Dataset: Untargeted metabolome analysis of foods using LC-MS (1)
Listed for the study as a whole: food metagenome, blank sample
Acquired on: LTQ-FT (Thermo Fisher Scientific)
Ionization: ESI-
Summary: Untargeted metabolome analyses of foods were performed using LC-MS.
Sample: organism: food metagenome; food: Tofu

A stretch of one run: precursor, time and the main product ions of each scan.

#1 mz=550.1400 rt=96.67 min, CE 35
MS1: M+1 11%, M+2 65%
masses: [219.8875, 454.1862, 505.0589, 514.2784, 531.2656]
heights: [67, 100, 2, 31, 4]

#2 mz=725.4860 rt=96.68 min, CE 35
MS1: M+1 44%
masses: [294.2752, 366.2016, 367.2217, 368.2753, 432.3210, 454.0746, 588.4383, 592.2516, 625.4086, 640.7303, 679.3036, 680.3172, 681.8633, 682.6929, 685.3433, 690.3113, 707.5917, 708.6674]
heights: [5, 3, 18, 11, 3, 6, 17, 3, 3, 3, 71, 100, 5, 12, 6, 8, 7, 8]

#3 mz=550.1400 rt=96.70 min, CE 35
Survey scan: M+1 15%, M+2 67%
masses: [201.8887, 217.8494, 219.9052, 296.8744, 335.8855, 409.2332, 454.2916, 469.5250, 485.9691, 493.5961, 504.3290, 505.1318, 506.3226, 514.2343, 531.4936, 532.3798]
heights: [15, 3, 60, 3, 3, 2, 100, 2, 2, 2, 7, 4, 4, 36, 7, 4]

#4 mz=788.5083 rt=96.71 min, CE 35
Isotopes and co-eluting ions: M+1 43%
masses: [279.2708, 329.2689, 330.2792, 457.3621, 458.2902, 459.1991, 476.3843, 508.3713, 509.4866, 526.2932, 527.4487, 701.7332, 702.4477, 750.4487, 753.5532]
heights: [100, 31, 5, 7, 10, 6, 2, 5, 2, 31, 6, 2, 3, 2, 2]

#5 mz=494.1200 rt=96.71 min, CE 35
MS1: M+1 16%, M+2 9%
masses: [278.0566, 296.3026, 434.8225, 447.5476, 455.1770, 456.2494, 457.3359, 458.2108, 459.2068, 473.4829, 475.4877, 476.4641, 477.2321]
heights: [2, 2, 3, 4, 19, 100, 30, 66, 3, 3, 14, 10, 4]

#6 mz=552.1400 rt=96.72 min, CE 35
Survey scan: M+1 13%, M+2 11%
masses: [184.9638, 203.9120, 219.8518, 221.1187, 221.8569, 257.1994, 312.0390, 407.2109, 456.3828, 479.8948, 509.8444, 514.0375, 514.8373, 516.0926, 517.4331, 533.4741, 534.3397, 535.4061]
heights: [7, 17, 16, 16, 69, 10, 8, 8, 100, 9, 8, 16, 8, 30, 6, 15, 7, 10]

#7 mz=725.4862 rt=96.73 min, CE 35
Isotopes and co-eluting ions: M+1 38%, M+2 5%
masses: [293.2488, 294.3193, 367.2891, 368.1677, 391.2637, 571.4762, 587.2929, 606.2787, 669.6063, 679.2281, 680.2576, 708.4330]
heights: [46, 12, 15, 7, 5, 2, 5, 3, 2, 100, 58, 8]

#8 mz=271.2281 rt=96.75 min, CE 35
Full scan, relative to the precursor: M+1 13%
masses: [150.8960, 153.0971, 163.0070, 167.2005, 183.2366, 186.9908, 209.1660, 210.9396, 213.1144, 216.0291, 225.2031, 225.8244, 227.0466, 235.2317, 243.0856, 251.2888, 253.1588, 255.0297]
heights: [22, 5, 8, 6, 11, 4, 11, 5, 4, 4, 73, 5, 43, 7, 5, 5, 100, 11]

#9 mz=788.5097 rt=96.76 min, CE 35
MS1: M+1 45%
masses: [279.2559, 280.2864, 329.2855, 330.3178, 456.2814, 457.2475, 458.1807, 459.2687, 465.2476, 508.4448, 526.3466, 527.4294, 701.4659]
heights: [100, 17, 32, 5, 2, 2, 12, 2, 5, 7, 19, 5, 2]

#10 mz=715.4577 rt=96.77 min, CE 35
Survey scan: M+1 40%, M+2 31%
masses: [293.3215, 294.0641, 389.2675, 462.5009, 463.1799, 468.3906, 548.6719, 587.7119, 662.5665, 670.0506, 678.3259, 680.2294, 683.6943, 697.6120, 699.6743, 701.5938, 702.4456, 711.8214]
heights: [97, 23, 24, 43, 92, 100, 18, 33, 29, 44, 22, 26, 35, 53, 78, 69, 38, 59]

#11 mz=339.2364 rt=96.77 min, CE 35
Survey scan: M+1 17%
masses: [129.1328, 143.9576, 183.0621, 183.9224, 196.9604, 198.0152, 271.2232, 295.3271, 311.3516, 321.2573, 322.2558, 323.3064]
heights: [2, 3, 41, 5, 3, 4, 40, 7, 2, 100, 2, 13]

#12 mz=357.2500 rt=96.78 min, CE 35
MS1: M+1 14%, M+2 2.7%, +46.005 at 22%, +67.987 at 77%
masses: [201.0197, 213.2722, 214.9875, 241.1361, 243.1522, 257.1658, 271.2243, 297.3580, 299.2980, 315.3274, 321.2452, 323.2692, 339.2469, 341.2668]
heights: [2, 2, 3, 3, 9, 7, 3, 3, 3, 3, 3, 4, 100, 21]

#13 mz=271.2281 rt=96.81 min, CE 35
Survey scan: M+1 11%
masses: [87.0497, 136.1145, 151.0226, 169.0035, 209.0183, 211.0253, 212.9780, 225.2417, 227.1418, 229.9161, 235.0710, 239.0468, 240.8301, 251.2594, 253.1425, 255.1742, 256.7847]
heights: [2, 3, 4, 6, 2, 3, 2, 30, 22, 4, 7, 4, 7, 3, 100, 15, 4]

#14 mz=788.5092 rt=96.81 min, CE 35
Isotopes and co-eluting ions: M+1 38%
masses: [279.2718, 329.3336, 330.2657, 456.0886, 457.2429, 458.3081, 459.3213, 465.4028, 508.3605, 509.4379, 526.3606, 527.3416, 701.4397, 702.5010]
heights: [100, 39, 6, 2, 8, 16, 8, 2, 9, 3, 26, 6, 3, 3]

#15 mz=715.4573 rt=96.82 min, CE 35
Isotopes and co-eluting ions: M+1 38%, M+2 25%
masses: [255.2298, 287.9007, 293.1016, 350.3656, 352.1688, 367.1561, 391.1730, 449.5362, 461.4938, 493.2513, 517.7170, 612.3174, 643.0250, 669.7424, 672.5813, 680.4745, 697.2606, 698.3089]
heights: [15, 21, 67, 15, 25, 15, 19, 18, 28, 22, 23, 19, 16, 19, 40, 48, 66, 100]

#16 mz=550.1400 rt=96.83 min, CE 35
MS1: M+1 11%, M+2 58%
masses: [201.8950, 219.7954, 403.2800, 454.2925, 462.2744, 481.3522, 487.5750, 491.7678, 493.5596, 503.3788, 512.3719, 514.3226, 531.6389, 535.3925]
heights: [9, 57, 2, 100, 2, 4, 3, 2, 3, 3, 3, 35, 4, 3]

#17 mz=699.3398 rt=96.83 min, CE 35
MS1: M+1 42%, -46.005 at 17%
masses: [253.1528, 653.4576]
heights: [8, 100]

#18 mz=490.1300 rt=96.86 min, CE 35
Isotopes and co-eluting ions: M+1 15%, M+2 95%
masses: [452.3040, 454.1879]
heights: [2, 100]

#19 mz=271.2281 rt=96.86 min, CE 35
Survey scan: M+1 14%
masses: [92.9386, 125.0373, 145.0757, 151.1380, 202.9132, 205.2394, 209.1424, 211.0405, 213.1593, 227.1189, 235.0269, 235.9156, 243.1979, 244.9779, 251.3010, 253.2187, 255.0791, 256.2919]
heights: [6, 4, 5, 5, 12, 7, 4, 21, 5, 75, 44, 20, 10, 6, 7, 100, 21, 4]

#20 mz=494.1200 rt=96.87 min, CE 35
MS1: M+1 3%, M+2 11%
masses: [455.3196, 456.2780, 457.2607, 458.2014, 459.2675, 476.3227, 477.4366, 479.3777]
heights: [18, 100, 28, 69, 3, 2, 3, 8]

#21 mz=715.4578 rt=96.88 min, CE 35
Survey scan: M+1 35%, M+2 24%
masses: [411.9099, 417.1356, 532.7171, 545.3711, 613.8391, 625.7576, 629.0244, 639.4952, 669.7558, 672.4489, 673.2646, 678.4057, 680.5896, 685.1069, 693.7731, 697.9671, 699.0714, 699.7892]
heights: [34, 46, 37, 29, 22, 35, 21, 22, 44, 30, 36, 21, 41, 31, 48, 100, 62, 28]

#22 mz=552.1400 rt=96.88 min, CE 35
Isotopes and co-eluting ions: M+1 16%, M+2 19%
masses: [201.8676, 203.8959, 219.9049, 220.8735, 221.8920, 454.2582, 455.3653, 456.2637, 478.9794, 484.1851, 506.4356, 507.3716, 508.4614, 514.3495, 515.2659, 516.2698, 533.3834, 534.2526]
heights: [5, 16, 32, 9, 95, 14, 58, 100, 2, 2, 7, 10, 3, 18, 15, 25, 3, 11]

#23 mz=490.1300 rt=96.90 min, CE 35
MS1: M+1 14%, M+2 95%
masses: [452.2790, 454.1952]
heights: [2, 100]

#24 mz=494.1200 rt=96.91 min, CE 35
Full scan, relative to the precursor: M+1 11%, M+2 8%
masses: [455.2237, 456.2260, 457.2285, 458.2116, 475.3268, 476.4237, 479.2097]
heights: [26, 100, 54, 68, 3, 4, 8]

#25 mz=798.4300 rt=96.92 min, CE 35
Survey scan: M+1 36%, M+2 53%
masses: [340.8452, 432.1917, 439.2393, 452.3499, 454.1223, 456.5417, 468.2665, 495.1923, 497.4191, 524.2307, 750.2045, 751.4536, 752.6472, 761.8629, 762.5442, 775.0817, 779.2045, 781.0279]
heights: [2, 8, 3, 3, 98, 2, 100, 3, 3, 2, 3, 16, 11, 10, 48, 3, 6, 3]

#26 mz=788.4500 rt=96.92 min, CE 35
masses: [279.3501, 329.3915, 442.3331, 443.1794, 454.2291, 455.4185, 456.2520, 457.2390, 458.2142, 508.3947, 526.4064, 701.5740, 749.5181, 750.5117, 751.5654, 752.5866, 770.4339]
heights: [69, 25, 3, 4, 3, 15, 100, 100, 66, 4, 15, 5, 10, 19, 18, 8, 2]

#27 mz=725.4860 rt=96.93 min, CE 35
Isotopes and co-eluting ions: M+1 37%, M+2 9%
masses: [293.3553, 329.3612, 367.2765, 631.1826, 679.2850, 681.1383, 688.7285, 707.2560]
heights: [42, 6, 17, 2, 100, 2, 2, 3]

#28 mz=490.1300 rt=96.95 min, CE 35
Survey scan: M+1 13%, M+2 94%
masses: [454.1855]
heights: [100]

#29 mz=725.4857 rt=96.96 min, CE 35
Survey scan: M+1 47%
masses: [293.2969, 329.2942, 367.1417, 661.1108, 679.3519, 681.2265, 689.2866, 707.0406]
heights: [38, 4, 20, 3, 100, 3, 4, 3]

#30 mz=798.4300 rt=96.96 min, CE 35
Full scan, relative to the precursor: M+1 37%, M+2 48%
masses: [369.0869, 432.0641, 439.3372, 452.3182, 454.1606, 466.2993, 468.3010, 495.5336, 497.3479, 530.2627, 750.7028, 751.5016, 752.3792, 755.9675, 761.8959, 762.6089, 779.2207, 780.3709]
heights: [2, 5, 3, 2, 89, 4, 100, 2, 3, 4, 5, 33, 11, 2, 9, 29, 2, 3]

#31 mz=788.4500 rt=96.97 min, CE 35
masses: [279.2480, 329.3690, 441.2978, 442.3422, 443.2122, 454.3477, 455.3593, 456.2422, 457.1970, 458.2131, 508.3889, 526.4258, 742.4016, 749.4156, 750.5474, 751.5660, 752.4182]
heights: [41, 12, 3, 2, 2, 4, 16, 83, 100, 68, 2, 10, 6, 8, 13, 13, 8]

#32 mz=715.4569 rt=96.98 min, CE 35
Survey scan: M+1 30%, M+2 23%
masses: [255.2609, 370.0859, 457.2678, 461.5098, 462.4030, 493.5065, 534.6960, 625.3279, 647.3256, 655.0029, 668.4819, 669.4900, 671.6980, 677.3564, 679.3225, 696.6062, 697.5197, 699.6965]
heights: [15, 11, 11, 21, 20, 19, 14, 29, 12, 24, 100, 56, 51, 30, 19, 23, 20, 25]

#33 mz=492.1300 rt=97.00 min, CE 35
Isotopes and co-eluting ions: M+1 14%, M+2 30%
masses: [454.2088, 455.3943, 456.2473]
heights: [52, 54, 100]

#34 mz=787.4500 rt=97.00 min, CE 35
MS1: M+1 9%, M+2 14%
masses: [441.2802, 454.2207, 455.3885, 456.2354, 457.2323, 748.5535, 749.5364, 750.5537, 751.4876]
heights: [3, 10, 18, 100, 25, 6, 5, 10, 6]

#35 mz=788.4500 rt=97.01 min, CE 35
masses: [279.3069, 329.3021, 441.2750, 442.1684, 443.2315, 454.2305, 455.4446, 456.2454, 457.1931, 458.2726, 508.5668, 526.3986, 742.4262, 749.4683, 750.4899, 751.5540, 752.5898, 778.9976]
heights: [59, 18, 4, 3, 3, 4, 14, 95, 100, 84, 4, 10, 8, 7, 18, 15, 9, 3]

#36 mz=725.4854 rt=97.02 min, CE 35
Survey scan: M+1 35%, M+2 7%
masses: [293.3207, 367.2620, 605.5818, 679.3541, 706.5544]
heights: [32, 15, 3, 100, 3]

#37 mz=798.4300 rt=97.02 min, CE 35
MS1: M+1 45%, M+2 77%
masses: [257.0422, 341.2373, 432.2498, 439.2973, 454.2143, 466.9246, 468.2366, 495.2740, 751.5297, 752.5418, 760.7099, 761.8242, 762.5983]
heights: [4, 2, 8, 2, 90, 4, 100, 3, 13, 11, 2, 5, 30]

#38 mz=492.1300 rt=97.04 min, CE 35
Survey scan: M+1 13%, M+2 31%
masses: [454.3156, 455.4041, 456.2546]
heights: [55, 39, 100]

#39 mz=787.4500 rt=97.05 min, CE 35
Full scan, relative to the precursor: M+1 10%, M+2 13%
masses: [441.2726, 454.2557, 455.3336, 456.2318, 457.1541, 748.7328, 749.6226, 750.5843, 751.4528]
heights: [4, 17, 15, 100, 54, 9, 10, 9, 7]

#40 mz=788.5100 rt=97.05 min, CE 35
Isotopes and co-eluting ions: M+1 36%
masses: [279.2589, 329.3732, 441.2584, 442.1664, 443.1027, 454.2186, 455.4655, 456.2313, 457.2147, 458.2850, 508.4629, 526.3076, 701.4716, 742.5516, 749.4971, 750.5577, 751.5568, 752.5491]
heights: [44, 11, 3, 2, 4, 4, 18, 93, 100, 71, 3, 14, 4, 5, 10, 14, 17, 5]

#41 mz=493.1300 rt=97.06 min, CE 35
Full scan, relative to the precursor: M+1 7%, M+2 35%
masses: [454.1975, 455.4143, 456.2633, 457.2211, 475.3817]
heights: [50, 41, 100, 67, 2]

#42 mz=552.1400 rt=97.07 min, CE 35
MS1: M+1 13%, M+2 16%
masses: [166.9767, 201.8512, 203.2057, 203.9315, 219.8426, 220.7819, 221.8356, 339.8773, 454.2125, 455.1550, 456.2084, 495.3123, 505.9903, 507.1416, 514.4091, 515.2896, 516.2988, 534.2689]
heights: [3, 7, 2, 8, 33, 9, 75, 3, 14, 37, 100, 3, 8, 11, 15, 14, 26, 5]

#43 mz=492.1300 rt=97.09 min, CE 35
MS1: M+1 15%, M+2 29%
masses: [454.2668, 455.2341, 456.2124]
heights: [46, 32, 100]

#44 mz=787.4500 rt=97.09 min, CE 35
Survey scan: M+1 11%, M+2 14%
masses: [454.1882, 456.1254, 457.2165, 748.5005, 749.5862, 750.5335, 751.4298]
heights: [10, 100, 32, 5, 5, 8, 6]

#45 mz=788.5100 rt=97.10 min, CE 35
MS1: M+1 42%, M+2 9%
masses: [279.3124, 329.3557, 443.3441, 454.2844, 455.2771, 456.2429, 457.2189, 458.2947, 508.3741, 526.4333, 701.6822, 742.2250, 749.6316, 750.5269, 751.4811, 752.6941, 770.5175]
heights: [100, 26, 5, 5, 8, 71, 83, 81, 6, 24, 4, 3, 7, 15, 8, 12, 3]

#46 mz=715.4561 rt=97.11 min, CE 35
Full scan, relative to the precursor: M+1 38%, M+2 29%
masses: [355.2139, 387.0394, 390.2684, 420.4311, 422.3639, 472.3303, 479.0112, 504.0444, 605.4916, 668.6426, 669.7416, 679.2753, 682.7161, 686.5867, 693.7734, 696.5243, 697.4218, 700.4285]
heights: [14, 20, 19, 17, 21, 22, 29, 21, 53, 63, 67, 36, 38, 14, 11, 43, 100, 17]

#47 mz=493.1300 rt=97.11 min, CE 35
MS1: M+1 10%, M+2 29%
masses: [454.2241, 455.4543, 456.2548, 457.1954, 458.3014, 475.4356]
heights: [46, 44, 100, 55, 2, 6]

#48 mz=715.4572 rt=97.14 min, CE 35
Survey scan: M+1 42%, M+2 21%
masses: [293.1138, 295.1198, 367.1994, 403.1335, 415.3430, 417.1987, 420.2595, 447.6776, 459.3161, 466.3076, 505.5635, 541.4346, 561.4709, 642.7623, 669.7888, 671.4701, 679.3987, 697.3187]
heights: [66, 20, 21, 20, 29, 19, 26, 18, 26, 23, 19, 18, 22, 40, 85, 30, 100, 75]

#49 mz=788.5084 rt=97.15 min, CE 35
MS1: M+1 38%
masses: [279.2594, 329.2776, 454.7788, 456.2686, 457.2932, 458.2427, 508.3954, 526.3768, 701.3831, 715.7530, 749.4713, 750.6686, 751.8265]
heights: [100, 30, 3, 32, 35, 35, 5, 33, 4, 3, 4, 3, 4]

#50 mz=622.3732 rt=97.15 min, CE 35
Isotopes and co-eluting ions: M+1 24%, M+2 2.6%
masses: [187.1550, 230.1901, 255.2828, 323.0880, 366.2719, 425.3386, 434.3146, 452.3298, 453.3060, 461.5061, 555.0661, 566.1482, 575.8426, 577.6472, 586.3630, 603.8548, 605.4572, 608.3718]
heights: [59, 22, 7, 23, 100, 5, 5, 61, 4, 4, 7, 5, 4, 5, 6, 5, 5, 5]

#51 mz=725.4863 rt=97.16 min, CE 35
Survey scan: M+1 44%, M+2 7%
masses: [293.3263, 294.1450, 327.2275, 367.2764, 368.1824, 413.4833, 579.5115, 598.2869, 605.5286, 606.4860, 653.1979, 679.2383, 680.4563, 681.7998, 690.4156, 696.3397, 708.2490, 711.4777]
heights: [41, 10, 3, 12, 13, 3, 3, 3, 4, 5, 4, 100, 69, 4, 3, 2, 9, 2]

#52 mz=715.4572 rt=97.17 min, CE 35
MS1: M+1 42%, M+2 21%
masses: [281.2091, 289.2880, 448.3476, 468.6880, 479.3737, 480.3478, 551.6974, 599.4070, 601.3797, 605.2540, 631.4805, 638.7538, 647.6872, 652.8755, 671.1609, 673.4348, 680.2913, 699.3227]
heights: [23, 42, 25, 24, 36, 25, 22, 24, 15, 22, 13, 19, 13, 22, 100, 45, 23, 39]

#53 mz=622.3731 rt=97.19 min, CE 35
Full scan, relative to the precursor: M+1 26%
masses: [184.9265, 187.0396, 187.9609, 196.1164, 230.1785, 323.2090, 366.2818, 384.3375, 452.3326, 542.6296, 576.3361, 578.5532, 579.3093, 580.4932, 585.8120, 586.4727, 599.4702, 604.5734]
heights: [5, 100, 5, 16, 27, 11, 86, 10, 65, 4, 14, 9, 7, 4, 6, 4, 4, 17]

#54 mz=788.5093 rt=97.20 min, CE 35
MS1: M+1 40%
masses: [279.3448, 280.2853, 329.2628, 330.3485, 457.3666, 458.3087, 459.1927, 465.3870, 495.3734, 508.5242, 526.3807, 527.4578, 591.9979, 701.6574, 743.0026, 750.7487, 751.6820, 771.4837]
heights: [100, 27, 43, 7, 7, 16, 6, 4, 2, 5, 20, 3, 2, 3, 2, 2, 2, 5]

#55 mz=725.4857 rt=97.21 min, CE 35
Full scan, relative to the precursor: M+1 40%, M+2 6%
masses: [293.2198, 329.2149, 367.2349, 368.2243, 373.3715, 415.0152, 522.0760, 553.3575, 588.6677, 604.9118, 637.7742, 668.3030, 672.5359, 679.3122, 680.4481, 682.2890, 708.0020]
heights: [32, 6, 10, 9, 3, 4, 4, 7, 3, 2, 2, 5, 4, 100, 57, 3, 9]

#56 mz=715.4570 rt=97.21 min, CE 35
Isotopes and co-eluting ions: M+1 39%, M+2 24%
masses: [293.3463, 294.1755, 358.1559, 443.4274, 449.3994, 465.7072, 466.4305, 479.1942, 509.5416, 605.3555, 607.6569, 644.7145, 649.3787, 662.5388, 680.6199, 681.4305, 696.9457, 698.9229]
heights: [55, 29, 33, 35, 49, 88, 26, 32, 30, 61, 38, 37, 34, 25, 44, 82, 34, 100]

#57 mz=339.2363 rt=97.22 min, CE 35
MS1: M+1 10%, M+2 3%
masses: [128.9374, 157.0765, 182.9597, 183.9795, 252.0851, 269.0069, 271.1540, 275.2690, 281.2124, 285.1533, 295.3331, 297.2478, 321.3055, 322.3272, 323.2750]
heights: [6, 3, 47, 12, 3, 9, 2, 4, 4, 3, 21, 3, 100, 4, 21]

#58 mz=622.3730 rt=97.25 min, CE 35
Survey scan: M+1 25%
masses: [187.0865, 214.0175, 230.1485, 255.1659, 323.1493, 366.1746, 374.3763, 384.2500, 391.6664, 434.4088, 452.3270, 531.5406, 559.7269, 561.0975, 579.0488, 586.4489, 603.5343, 604.5800]
heights: [52, 7, 23, 32, 11, 100, 7, 8, 7, 4, 66, 5, 4, 4, 5, 4, 13, 14]

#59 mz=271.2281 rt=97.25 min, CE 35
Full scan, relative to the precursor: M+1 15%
masses: [126.9880, 164.8466, 183.0917, 185.7770, 193.0151, 197.2157, 201.0145, 211.2278, 212.9733, 226.9317, 229.1987, 234.9555, 236.0718, 239.1568, 241.0364, 253.2055, 255.1718, 256.9945]
heights: [4, 10, 3, 7, 4, 10, 3, 12, 7, 45, 9, 15, 14, 14, 4, 100, 41, 3]

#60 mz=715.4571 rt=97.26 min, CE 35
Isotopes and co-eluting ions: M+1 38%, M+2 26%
masses: [280.1666, 293.3529, 329.3398, 367.4198, 397.4235, 454.6965, 463.4982, 468.0223, 468.8264, 576.3491, 581.1318, 611.1323, 670.5035, 672.4056, 679.1902, 680.8008, 681.5731, 698.3533]
heights: [33, 58, 29, 30, 51, 40, 37, 51, 29, 30, 35, 37, 39, 76, 100, 75, 29, 38]

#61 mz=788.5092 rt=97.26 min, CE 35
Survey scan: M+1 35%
masses: [279.2723, 280.3439, 329.2423, 330.3927, 455.9919, 457.1724, 458.2878, 459.2311, 465.2106, 508.4825, 526.3288, 527.3798, 701.4453, 702.4265, 743.5948, 751.4324, 752.3598]
heights: [100, 21, 35, 14, 2, 6, 17, 10, 3, 8, 21, 7, 4, 2, 2, 6, 2]

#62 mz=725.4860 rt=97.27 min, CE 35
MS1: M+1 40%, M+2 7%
masses: [294.3665, 329.1078, 330.3195, 367.4036, 368.1969, 401.4114, 414.2814, 456.3047, 457.5302, 588.6780, 640.2505, 663.3336, 671.8497, 679.2388, 680.2857, 691.0008, 707.7165, 708.5961]
heights: [10, 6, 6, 26, 17, 4, 3, 4, 3, 3, 4, 4, 6, 100, 95, 7, 4, 5]

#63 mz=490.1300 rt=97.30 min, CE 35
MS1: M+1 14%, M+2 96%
masses: [454.2000, 455.2473]
heights: [100, 2]

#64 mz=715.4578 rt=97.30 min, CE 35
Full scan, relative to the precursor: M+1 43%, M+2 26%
masses: [338.3787, 392.4692, 415.4572, 424.3704, 449.4657, 463.3918, 467.3386, 564.1827, 579.2659, 580.4365, 616.9736, 627.5169, 670.4694, 672.4047, 673.4995, 679.4641, 696.1238, 697.8710]
heights: [23, 45, 25, 58, 41, 24, 94, 27, 34, 21, 24, 36, 31, 100, 27, 84, 40, 45]

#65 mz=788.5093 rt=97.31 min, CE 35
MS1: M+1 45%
masses: [279.2471, 329.2456, 330.3590, 443.3388, 456.1274, 457.2778, 458.2473, 459.2123, 476.4674, 508.4102, 526.4090, 527.3721, 701.8400, 751.7903, 753.3773]
heights: [100, 31, 6, 3, 5, 10, 22, 6, 3, 5, 22, 8, 4, 3, 3]

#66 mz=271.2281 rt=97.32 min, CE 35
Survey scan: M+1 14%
masses: [96.9938, 128.0227, 128.9491, 141.0721, 165.0778, 179.1683, 180.8501, 197.1780, 202.9786, 209.2018, 211.2622, 225.2467, 227.1407, 235.1335, 243.2215, 253.1007, 255.1554, 256.7589]
heights: [5, 5, 6, 15, 6, 4, 6, 26, 8, 11, 12, 90, 61, 16, 8, 100, 10, 4]

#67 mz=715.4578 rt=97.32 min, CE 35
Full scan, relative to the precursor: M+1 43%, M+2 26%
masses: [281.2064, 311.2498, 328.3362, 381.2043, 386.1134, 391.4264, 441.9415, 452.9198, 465.3440, 488.6603, 493.2401, 533.5566, 649.7001, 651.1213, 673.6151, 679.2733, 681.3800, 699.3568]
heights: [22, 68, 36, 23, 42, 24, 30, 22, 26, 30, 40, 23, 43, 33, 100, 88, 88, 83]

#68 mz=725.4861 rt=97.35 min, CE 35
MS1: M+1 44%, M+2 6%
masses: [293.3105, 327.2077, 329.2816, 350.9934, 367.3555, 387.7530, 587.5226, 605.3560, 621.4547, 629.4459, 678.7277, 679.4061, 707.3430]
heights: [25, 2, 9, 3, 11, 2, 2, 3, 3, 4, 8, 100, 3]

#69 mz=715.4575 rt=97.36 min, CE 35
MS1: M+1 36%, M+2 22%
masses: [293.1925, 348.1207, 361.4103, 387.2273, 449.3647, 462.0823, 480.1545, 570.6390, 584.4406, 591.2945, 621.7600, 636.0486, 661.2393, 670.5543, 672.5980, 677.8233, 680.3167, 698.4301]
heights: [39, 38, 19, 24, 18, 35, 20, 24, 19, 20, 26, 33, 28, 46, 65, 28, 60, 100]

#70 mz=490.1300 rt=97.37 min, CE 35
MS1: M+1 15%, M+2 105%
masses: [452.0431, 454.2200]
heights: [3, 100]

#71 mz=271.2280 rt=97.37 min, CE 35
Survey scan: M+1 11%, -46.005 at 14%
masses: [92.9037, 179.1447, 183.1513, 191.1774, 197.1638, 206.1110, 211.2253, 225.2582, 227.0608, 229.0859, 232.8673, 235.1406, 241.1338, 243.2870, 245.1167, 253.2482, 255.0803, 257.0264]
heights: [12, 3, 3, 3, 10, 4, 3, 67, 39, 15, 6, 16, 14, 5, 3, 100, 10, 3]

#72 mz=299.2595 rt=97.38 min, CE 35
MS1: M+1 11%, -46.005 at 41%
masses: [86.9499, 143.1060, 171.0234, 185.0539, 199.2032, 211.0910, 227.2693, 229.0822, 237.2966, 241.1566, 253.2227, 263.2527, 263.9718, 281.2563, 281.9586, 283.1673, 284.2662]
heights: [2, 4, 12, 5, 4, 3, 11, 3, 5, 5, 54, 12, 6, 100, 6, 22, 5]

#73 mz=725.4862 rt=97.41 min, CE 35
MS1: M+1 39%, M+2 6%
masses: [329.3588, 367.2192, 679.3684]
heights: [3, 12, 100]

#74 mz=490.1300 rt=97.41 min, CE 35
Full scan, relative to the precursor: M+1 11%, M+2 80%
masses: [454.2194, 471.2583]
heights: [100, 4]
